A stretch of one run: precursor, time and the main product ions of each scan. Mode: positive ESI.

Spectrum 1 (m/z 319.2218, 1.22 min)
162.973 (100%)
240.987 (48%)
180.983 (34%)
242.981 (15%)
241.992 (11%)
103.861 (7%)
259.008 (7%)
319.225 (7%)
162.155 (6%)
148.954 (6%)
209.975 (6%)
162.927 (6%)
152.989 (6%)
164.976 (5%)
198.999 (5%)
246.037 (5%)
224.902 (5%)
239.029 (5%)
256.944 (5%)
163.981 (5%)
260.992 (5%)
233.073 (5%)
102.090 (4%)
190.932 (4%)
247.169 (4%)
116.964 (4%)

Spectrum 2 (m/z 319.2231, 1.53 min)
162.973 (100%)
240.987 (68%)
180.983 (36%)
164.966 (18%)
258.999 (13%)
319.218 (13%)
242.986 (13%)
198.993 (10%)
142.953 (8%)
184.159 (7%)
231.835 (7%)
239.091 (6%)
147.958 (6%)
108.869 (6%)
126.011 (6%)
240.018 (6%)
166.161 (6%)
212.991 (6%)
232.918 (5%)
239.125 (5%)
317.217 (5%)
176.008 (5%)
182.986 (5%)
259.939 (5%)
239.981 (5%)
240.910 (5%)
163.977 (5%)
125.081 (4%)
181.983 (4%)
207.092 (4%)
208.938 (4%)
241.985 (4%)

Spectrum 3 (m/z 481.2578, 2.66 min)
481.261 (100%)
414.242 (8%)
390.876 (7%)
348.899 (7%)
479.283 (6%)
366.891 (6%)
136.087 (6%)
327.915 (6%)
187.082 (6%)
287.835 (5%)
325.103 (5%)
136.968 (5%)
464.183 (5%)
358.989 (5%)
461.298 (5%)
169.070 (5%)
402.770 (5%)
478.411 (5%)
145.014 (5%)
320.234 (5%)
229.016 (5%)
389.241 (5%)
323.232 (4%)
208.987 (4%)
339.208 (4%)
373.149 (4%)

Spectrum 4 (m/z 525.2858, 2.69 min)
525.288 (100%)
523.309 (6%)
448.895 (5%)
373.216 (4%)
313.055 (3%)
523.275 (3%)
185.059 (3%)
484.805 (3%)
291.898 (3%)
510.497 (3%)
450.157 (3%)
372.916 (3%)
465.778 (3%)
402.244 (3%)
522.729 (3%)
334.878 (3%)
413.461 (3%)
522.342 (3%)
358.432 (3%)
401.230 (3%)
277.052 (3%)
506.534 (3%)
301.172 (2%)
479.243 (2%)
252.912 (2%)
273.025 (2%)
407.196 (2%)
381.241 (2%)
214.997 (2%)
388.894 (2%)
447.535 (2%)
316.852 (2%)
371.895 (2%)
445.361 (2%)
450.859 (2%)
281.135 (2%)

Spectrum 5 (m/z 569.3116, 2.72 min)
569.311 (100%)
567.255 (12%)
243.947 (9%)
253.105 (9%)
377.732 (9%)
526.489 (9%)
528.473 (8%)
527.472 (8%)
370.893 (8%)
477.784 (8%)
328.066 (7%)
329.029 (7%)
405.006 (7%)
231.193 (7%)
288.995 (7%)
391.321 (7%)
460.772 (7%)
169.010 (7%)
180.196 (7%)
358.371 (6%)
364.151 (6%)
545.484 (6%)
396.044 (6%)
512.797 (5%)
539.016 (5%)
567.289 (5%)
293.164 (5%)
267.157 (5%)
408.852 (5%)
473.076 (5%)
549.325 (5%)

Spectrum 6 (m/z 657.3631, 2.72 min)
657.365 (100%)
452.932 (8%)
461.122 (8%)
171.126 (8%)
510.065 (8%)
393.276 (7%)
633.923 (7%)
240.978 (7%)
548.796 (7%)
503.300 (7%)
160.073 (7%)
559.125 (7%)
655.328 (7%)
234.082 (7%)
477.928 (7%)
493.658 (7%)
170.969 (6%)
274.969 (6%)
636.381 (6%)
455.001 (6%)
457.399 (6%)
542.998 (6%)
202.091 (6%)
509.139 (6%)
571.143 (6%)
585.742 (6%)
655.372 (5%)

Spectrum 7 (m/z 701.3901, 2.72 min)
701.391 (100%)
699.419 (22%)
542.909 (11%)
289.221 (11%)
503.064 (10%)
460.955 (10%)
697.457 (10%)
597.607 (10%)
624.378 (10%)
429.176 (9%)
603.504 (9%)
586.768 (9%)
341.025 (9%)
269.982 (9%)
616.832 (9%)
650.370 (9%)
483.347 (8%)
663.033 (8%)
321.895 (8%)
557.183 (8%)
552.738 (7%)
657.301 (7%)

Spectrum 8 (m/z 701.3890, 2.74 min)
701.391 (100%)
551.906 (9%)
468.787 (9%)
611.343 (9%)
699.401 (9%)
492.840 (8%)
336.848 (8%)
622.932 (8%)
486.441 (8%)
559.765 (8%)
624.433 (8%)
424.009 (8%)
483.920 (8%)
529.938 (8%)
544.919 (8%)
594.969 (8%)
595.090 (7%)
416.351 (7%)
181.063 (7%)
500.153 (7%)
533.008 (7%)
586.021 (7%)
597.384 (7%)
694.810 (7%)
696.768 (7%)
275.140 (7%)
361.097 (7%)
616.076 (7%)
697.399 (7%)
698.446 (6%)
367.024 (6%)
621.988 (6%)
301.130 (6%)
451.142 (6%)
513.888 (6%)
568.748 (6%)

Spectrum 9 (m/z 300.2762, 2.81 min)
300.277 (100%)
140.144 (20%)
263.738 (14%)
149.139 (12%)
219.064 (12%)
249.065 (11%)
222.013 (11%)
236.164 (11%)
171.128 (11%)
256.036 (11%)
270.086 (11%)
257.253 (11%)
281.212 (11%)
136.045 (10%)
297.241 (10%)
171.100 (10%)
184.059 (10%)
164.939 (10%)
173.007 (10%)
221.110 (10%)
235.165 (10%)
240.983 (10%)
243.099 (10%)
163.982 (9%)
225.150 (9%)
294.072 (9%)
261.112 (9%)
277.175 (9%)
179.068 (9%)
245.161 (9%)
248.121 (9%)
283.194 (9%)
181.053 (9%)
183.093 (9%)
208.993 (9%)
223.097 (9%)

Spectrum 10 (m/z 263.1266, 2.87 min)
183.148 (100%)
156.137 (85%)
184.151 (26%)
157.141 (20%)
263.129 (16%)
205.128 (8%)
142.079 (8%)
185.107 (7%)
135.120 (7%)
185.962 (7%)
217.159 (7%)
231.136 (7%)
180.798 (7%)
129.068 (6%)
220.087 (6%)
211.123 (6%)
261.130 (6%)
189.129 (6%)
110.977 (6%)
203.074 (6%)
216.189 (6%)
165.065 (6%)
187.019 (6%)
247.134 (6%)
116.057 (6%)
162.982 (6%)
243.093 (6%)
115.056 (5%)
218.959 (5%)
149.098 (5%)
175.074 (5%)
198.113 (5%)
204.139 (5%)
233.112 (5%)
134.958 (5%)
207.064 (5%)

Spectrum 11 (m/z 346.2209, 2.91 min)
346.222 (100%)
230.139 (54%)
286.200 (25%)
285.114 (20%)
174.075 (18%)
267.100 (17%)
205.131 (14%)
277.065 (6%)
119.964 (5%)
315.235 (5%)
235.211 (5%)
196.106 (4%)
282.181 (4%)
176.124 (4%)
240.086 (4%)
229.037 (4%)
267.163 (4%)
287.210 (4%)
307.039 (4%)
228.044 (4%)
255.874 (4%)
276.123 (4%)
284.177 (4%)
288.170 (4%)
305.077 (4%)
313.180 (4%)
173.095 (4%)
197.973 (4%)
162.971 (4%)
187.093 (4%)
285.006 (4%)
286.113 (4%)
138.126 (4%)
178.962 (4%)
212.098 (4%)
231.172 (4%)

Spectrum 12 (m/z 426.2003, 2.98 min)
426.202 (100%)
308.171 (13%)
412.289 (9%)
247.131 (8%)
389.198 (7%)
424.171 (6%)
227.221 (6%)
263.122 (6%)
313.019 (6%)
366.948 (6%)
376.069 (6%)
423.200 (5%)
253.092 (5%)
321.196 (5%)
352.140 (5%)
385.703 (5%)
331.043 (5%)
375.820 (5%)
424.296 (5%)
349.103 (5%)
117.091 (5%)
291.127 (5%)
310.956 (5%)
123.128 (5%)
271.337 (5%)
154.963 (5%)
250.213 (5%)
271.128 (5%)
291.191 (5%)
329.181 (5%)
109.066 (5%)
365.671 (5%)

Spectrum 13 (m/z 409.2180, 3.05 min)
409.220 (100%)
259.132 (31%)
390.263 (30%)
377.193 (27%)
278.148 (21%)
407.258 (21%)
250.215 (20%)
372.252 (20%)
248.194 (19%)
287.022 (17%)
193.081 (17%)
323.225 (17%)
184.067 (16%)
391.258 (16%)
243.096 (15%)
135.046 (14%)
161.058 (14%)
162.053 (14%)
247.131 (14%)
359.183 (14%)
275.147 (14%)
282.950 (14%)
349.416 (14%)
277.141 (13%)
299.103 (13%)
349.059 (13%)
378.179 (13%)
123.039 (13%)
175.952 (13%)
289.001 (13%)
387.214 (13%)
110.106 (13%)
162.099 (13%)
178.088 (13%)
277.185 (13%)
207.061 (13%)

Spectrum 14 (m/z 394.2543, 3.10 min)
394.255 (100%)
276.227 (30%)
226.216 (11%)
142.938 (6%)
161.092 (6%)
391.270 (6%)
277.232 (5%)
392.236 (5%)
145.112 (4%)
375.216 (4%)
291.171 (4%)
135.058 (4%)
325.023 (4%)
151.151 (4%)
261.112 (4%)
148.086 (4%)
361.205 (4%)
148.998 (4%)
300.778 (4%)
373.258 (4%)
137.131 (4%)
160.088 (4%)
268.163 (3%)
335.811 (3%)
159.085 (3%)
257.982 (3%)
280.121 (3%)
305.073 (3%)
190.999 (3%)
287.035 (3%)
293.048 (3%)
317.124 (3%)
128.061 (3%)
321.145 (3%)
346.879 (3%)
131.045 (3%)

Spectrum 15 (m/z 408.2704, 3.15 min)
408.270 (100%)
288.202 (14%)
406.252 (12%)
226.142 (10%)
323.987 (9%)
336.154 (9%)
272.095 (9%)
275.151 (8%)
292.112 (8%)
83.039 (8%)
193.085 (7%)
327.227 (7%)
95.087 (7%)
181.122 (7%)
207.115 (7%)
188.085 (7%)
190.102 (7%)
253.007 (7%)
69.038 (7%)
160.118 (7%)
253.111 (7%)
376.174 (7%)
96.973 (7%)
153.085 (7%)
333.081 (7%)
373.194 (7%)
223.130 (7%)
243.133 (7%)
264.173 (7%)
327.187 (7%)
173.055 (6%)
175.069 (6%)
291.252 (6%)
331.179 (6%)
405.238 (6%)
217.115 (6%)

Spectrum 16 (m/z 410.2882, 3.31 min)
408.271 (100%)
226.216 (49%)
266.206 (17%)
335.177 (13%)
183.057 (13%)
231.137 (13%)
227.218 (12%)
407.250 (12%)
146.051 (12%)
377.260 (12%)
290.243 (11%)
276.225 (11%)
276.251 (10%)
290.122 (10%)
310.146 (10%)
254.078 (10%)
191.039 (10%)
142.120 (10%)
261.064 (9%)
333.176 (9%)
143.105 (9%)
252.099 (9%)
265.144 (9%)
122.103 (9%)
174.099 (9%)
181.085 (9%)
263.171 (9%)
223.130 (8%)
226.243 (8%)
357.123 (8%)
225.105 (8%)
322.205 (8%)
337.206 (8%)
196.053 (8%)
233.085 (8%)
308.165 (8%)

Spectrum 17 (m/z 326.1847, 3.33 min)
326.187 (100%)
247.130 (24%)
307.195 (17%)
290.205 (14%)
223.134 (11%)
285.278 (11%)
139.112 (10%)
195.101 (10%)
193.085 (9%)
291.198 (8%)
145.103 (7%)
177.039 (7%)
256.065 (7%)
258.168 (7%)
307.006 (7%)
179.103 (7%)
224.131 (7%)
109.103 (7%)
156.944 (7%)
222.119 (7%)
108.102 (7%)
262.937 (7%)
276.933 (7%)
139.075 (7%)
248.128 (7%)
165.129 (6%)
196.103 (6%)
221.113 (6%)
294.850 (6%)
323.178 (6%)
151.073 (6%)
179.071 (6%)
265.047 (6%)
149.137 (6%)
249.109 (6%)
249.185 (6%)

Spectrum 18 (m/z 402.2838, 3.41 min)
402.285 (100%)
268.263 (40%)
230.137 (37%)
250.216 (35%)
326.184 (30%)
286.199 (26%)
174.076 (23%)
269.267 (21%)
128.110 (12%)
175.080 (11%)
219.171 (8%)
158.118 (8%)
211.063 (7%)
195.096 (7%)
153.127 (7%)
145.103 (7%)
292.885 (6%)
88.124 (6%)
124.121 (6%)
327.183 (6%)
290.242 (6%)
342.251 (6%)
80.904 (5%)
121.103 (5%)
372.251 (5%)
113.963 (5%)
109.101 (5%)
111.117 (5%)
226.244 (5%)
230.077 (5%)
371.158 (5%)
188.129 (5%)
247.106 (5%)
253.105 (5%)
328.182 (5%)
396.151 (5%)

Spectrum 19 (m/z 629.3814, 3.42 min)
326.186 (100%)
328.183 (46%)
327.187 (25%)
309.202 (17%)
329.185 (16%)
47.002 (9%)
206.932 (8%)
136.975 (8%)
290.210 (7%)
472.219 (7%)
135.060 (7%)
310.233 (7%)
459.150 (7%)
405.910 (7%)
514.484 (7%)
394.196 (7%)
486.441 (7%)
223.127 (7%)
370.173 (7%)
426.257 (7%)
215.122 (6%)
527.088 (6%)
541.556 (6%)
214.988 (6%)
167.199 (6%)
272.108 (6%)
330.095 (6%)
147.165 (6%)
221.119 (6%)
240.113 (6%)
263.100 (6%)
270.139 (6%)
441.224 (6%)
604.023 (6%)
265.131 (6%)
330.180 (6%)

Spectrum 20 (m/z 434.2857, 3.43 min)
434.287 (100%)
359.154 (10%)
432.273 (10%)
249.204 (8%)
248.200 (6%)
209.080 (5%)
333.223 (4%)
303.167 (3%)
191.014 (3%)
343.183 (3%)
384.169 (3%)
179.964 (3%)
177.092 (3%)
235.137 (3%)
189.085 (3%)
114.056 (3%)
421.839 (3%)
432.103 (3%)
345.139 (3%)
113.011 (3%)
211.136 (3%)
255.186 (3%)
181.050 (3%)
275.114 (3%)
160.102 (2%)
305.056 (2%)
359.222 (2%)
415.246 (2%)
431.161 (2%)
239.103 (2%)
317.156 (2%)
355.150 (2%)
84.091 (2%)
168.039 (2%)
188.074 (2%)
364.151 (2%)

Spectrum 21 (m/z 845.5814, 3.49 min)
434.289 (100%)
435.288 (24%)
248.197 (15%)
436.291 (8%)
432.264 (6%)
209.080 (4%)
329.195 (4%)
239.118 (4%)
518.283 (4%)
326.223 (3%)
579.065 (3%)
119.024 (3%)
207.134 (3%)
526.799 (3%)

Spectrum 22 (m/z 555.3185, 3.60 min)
297.135 (100%)
211.066 (92%)
229.074 (85%)
279.123 (60%)
257.105 (49%)
315.151 (45%)
247.087 (44%)
275.115 (39%)
239.096 (34%)
212.057 (25%)
230.079 (23%)
227.093 (22%)
298.140 (21%)
183.067 (21%)
251.102 (21%)
280.126 (20%)
211.106 (19%)
293.141 (19%)
201.079 (18%)
217.074 (18%)
243.089 (17%)
199.060 (15%)
225.079 (15%)
153.093 (14%)
249.097 (14%)
211.159 (14%)
197.051 (13%)
239.137 (13%)
87.986 (13%)
367.233 (13%)
256.103 (12%)
265.160 (12%)
479.267 (12%)
208.860 (12%)
193.057 (12%)
459.286 (12%)

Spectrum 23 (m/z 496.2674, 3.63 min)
496.269 (100%)
248.198 (21%)
247.089 (18%)
181.119 (14%)
223.171 (12%)
281.175 (12%)
109.116 (11%)
466.364 (10%)
109.050 (10%)
77.900 (9%)
139.115 (9%)
141.072 (9%)
317.202 (9%)
413.307 (9%)
142.975 (9%)
440.389 (9%)
169.129 (9%)
259.054 (9%)
280.131 (9%)
288.190 (9%)
311.258 (9%)
465.367 (9%)
163.112 (8%)
163.992 (8%)
274.105 (8%)
223.058 (8%)
241.077 (8%)
311.223 (8%)
375.268 (8%)
147.124 (8%)
303.147 (8%)
145.102 (8%)
149.128 (8%)
156.991 (8%)
255.198 (8%)
388.315 (8%)

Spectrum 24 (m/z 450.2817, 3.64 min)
450.282 (100%)
248.197 (19%)
225.073 (16%)
378.257 (10%)
392.275 (9%)
432.275 (8%)
211.062 (8%)
247.087 (6%)
229.073 (6%)
353.215 (6%)
207.059 (5%)
249.205 (4%)
195.098 (4%)
289.075 (4%)
264.191 (4%)
433.269 (3%)
448.266 (3%)
393.277 (3%)
348.256 (3%)
257.111 (3%)
220.134 (3%)
321.226 (3%)
253.137 (3%)
407.280 (3%)
334.229 (3%)
279.125 (2%)
315.148 (2%)
137.140 (2%)
178.124 (2%)
357.151 (2%)
377.952 (2%)
165.059 (2%)
199.061 (2%)
230.098 (2%)
261.110 (2%)
270.158 (2%)

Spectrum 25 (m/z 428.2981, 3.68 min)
226.217 (100%)
426.200 (35%)
227.219 (31%)
156.138 (19%)
177.162 (16%)
308.176 (14%)
142.123 (12%)
195.174 (10%)
125.045 (7%)
228.220 (7%)
185.829 (6%)
426.108 (6%)
248.208 (6%)
339.149 (6%)
426.290 (6%)
141.074 (6%)
309.178 (6%)
185.110 (6%)
343.087 (6%)
334.073 (6%)
153.134 (6%)
252.105 (6%)
139.109 (5%)
285.133 (5%)
171.029 (5%)
171.158 (5%)
221.108 (5%)
222.871 (5%)
227.044 (5%)
131.004 (5%)
135.118 (5%)
219.104 (5%)
111.117 (5%)
388.824 (5%)
196.178 (5%)
409.193 (5%)

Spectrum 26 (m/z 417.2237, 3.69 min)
417.225 (100%)
357.201 (14%)
385.197 (10%)
119.085 (9%)
400.223 (8%)
399.209 (7%)
215.105 (6%)
325.177 (6%)
415.208 (4%)
358.207 (4%)
372.216 (4%)
229.071 (4%)
281.138 (3%)
343.187 (3%)
189.080 (3%)
243.130 (3%)
297.134 (3%)
401.915 (3%)
260.151 (3%)
383.185 (3%)
301.180 (3%)
386.202 (3%)
281.167 (3%)
120.087 (2%)
348.192 (2%)
261.189 (2%)
135.080 (2%)
150.066 (2%)
369.159 (2%)
239.100 (2%)
105.067 (2%)
225.178 (2%)
326.171 (2%)
147.111 (2%)
231.014 (2%)
241.180 (2%)

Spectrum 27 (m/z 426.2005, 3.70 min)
226.216 (100%)
426.200 (33%)
227.219 (12%)
170.153 (10%)
114.092 (8%)
198.117 (7%)
195.174 (7%)
123.115 (7%)
424.264 (7%)
297.134 (7%)
310.173 (6%)
149.134 (6%)
49.925 (5%)
177.158 (5%)
115.060 (5%)
205.081 (5%)
212.114 (5%)
317.213 (5%)
153.095 (4%)
225.191 (4%)
336.158 (4%)
158.055 (4%)
292.156 (4%)
336.132 (4%)
361.130 (4%)
376.078 (4%)
423.197 (4%)
109.118 (4%)
334.019 (4%)
382.177 (4%)
255.167 (4%)
144.837 (4%)
200.117 (4%)
283.154 (4%)
131.088 (4%)
141.117 (4%)

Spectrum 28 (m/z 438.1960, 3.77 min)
438.195 (100%)
435.286 (22%)
211.121 (16%)
319.130 (16%)
371.672 (15%)
56.974 (14%)
207.099 (14%)
105.000 (14%)
226.216 (14%)
436.168 (14%)
211.070 (14%)
297.143 (14%)
435.499 (14%)
167.075 (13%)
266.150 (13%)
287.157 (13%)
429.180 (13%)
101.007 (13%)
129.068 (13%)
168.183 (13%)
269.276 (13%)
315.164 (13%)
362.278 (13%)
355.153 (13%)
139.035 (13%)
166.040 (13%)
307.278 (13%)
223.067 (12%)
268.284 (12%)
144.988 (12%)
203.039 (12%)
361.172 (12%)
228.158 (12%)
266.098 (12%)
286.146 (12%)
417.123 (12%)

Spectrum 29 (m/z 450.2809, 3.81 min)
450.279 (100%)
448.243 (55%)
229.074 (15%)
279.126 (14%)
432.279 (14%)
275.140 (12%)
160.968 (11%)
178.118 (11%)
209.021 (11%)
265.047 (11%)
306.058 (11%)
333.896 (11%)
378.267 (10%)
297.138 (9%)
448.331 (9%)
145.098 (9%)
156.981 (9%)
278.146 (9%)
341.113 (9%)
190.066 (9%)
370.192 (9%)
187.057 (8%)
334.230 (8%)
337.846 (8%)
384.235 (8%)
248.202 (8%)
264.196 (8%)
283.144 (8%)
402.219 (8%)
124.015 (8%)
287.083 (8%)
249.197 (8%)
196.037 (8%)
213.075 (8%)
247.143 (8%)
254.164 (8%)

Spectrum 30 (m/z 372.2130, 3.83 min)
372.214 (100%)
254.247 (31%)
268.264 (11%)
303.156 (6%)
255.253 (6%)
231.100 (6%)
297.139 (6%)
370.261 (6%)
248.036 (5%)
292.196 (5%)
316.154 (5%)
198.189 (5%)
355.191 (5%)
167.034 (5%)
136.031 (5%)
288.338 (5%)
161.112 (4%)
265.079 (4%)
330.920 (4%)
225.087 (4%)
257.107 (4%)
184.094 (4%)
228.983 (4%)
236.800 (4%)
354.266 (4%)
151.035 (4%)
199.181 (4%)
202.830 (4%)
227.056 (4%)
354.205 (4%)
129.070 (4%)
118.036 (4%)
214.921 (4%)
287.099 (4%)
343.138 (4%)
248.196 (4%)

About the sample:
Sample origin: Cyanobacteria
Acquired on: maXis
Preparation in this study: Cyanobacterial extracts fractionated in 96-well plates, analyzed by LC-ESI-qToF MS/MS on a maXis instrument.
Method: LC-ESI-qToF MS/MS, maXis
Data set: Cyanobacteria
Accession: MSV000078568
